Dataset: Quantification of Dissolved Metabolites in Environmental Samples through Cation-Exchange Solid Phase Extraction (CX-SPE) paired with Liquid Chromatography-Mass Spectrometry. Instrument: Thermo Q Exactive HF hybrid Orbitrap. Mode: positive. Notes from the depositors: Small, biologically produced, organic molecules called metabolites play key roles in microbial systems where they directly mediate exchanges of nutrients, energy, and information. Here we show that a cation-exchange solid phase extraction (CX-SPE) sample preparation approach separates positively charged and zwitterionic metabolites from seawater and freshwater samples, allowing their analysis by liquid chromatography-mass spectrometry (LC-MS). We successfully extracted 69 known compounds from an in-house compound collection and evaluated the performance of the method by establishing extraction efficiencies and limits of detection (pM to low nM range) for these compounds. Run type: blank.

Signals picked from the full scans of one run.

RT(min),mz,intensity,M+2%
8.71,177.036,1.5e5,-
8.72,75.056,2.5e5,-
8.74,155.054,6.1e5,-
8.77,117.114,4.7e5,-
8.80,122.081,1.3e6,-
8.80,88.113,1.8e5,-
8.83,117.114,6.6e5,-
8.83,333.169,1.7e5,-
8.83,503.124,1.4e5,37
8.85,91.030,2.4e5,-
8.85,127.073,1.7e5,-
8.85,130.123,1.2e5,-
8.92,117.114,7.7e5,-
8.94,153.090,5.0e5,-
8.96,296.046,2.2e5,-
8.97,169.072,4.9e5,4
8.97,194.085,3.4e5,-
8.97,292.036,3.4e5,-
8.97,294.033,1.4e5,-
8.99,257.153,1.5e5,-
9.02,91.030,2.5e5,-
9.03,105.045,1.1e5,-
9.06,212.095,5.3e7,1
9.06,270.148,1.4e6,-
9.06,713.068,3.4e5,81
9.06,717.062,1.4e5,-
9.06,338.050,1.4e5,-
9.06,709.074,1.2e5,-
9.06,168.069,1.2e5,-
9.08,80.949,3.5e5,-
9.08,711.071,2.6e5,-
9.08,82.946,1.1e5,-
9.11,117.114,7.6e5,-
9.11,155.087,1.9e5,-
9.11,349.994,1.0e5,-
9.13,208.133,1.6e5,-
9.14,60.058,4.1e5,-
9.16,91.055,2.2e5,-
9.17,93.022,2.1e5,-
9.19,224.128,2.9e7,1
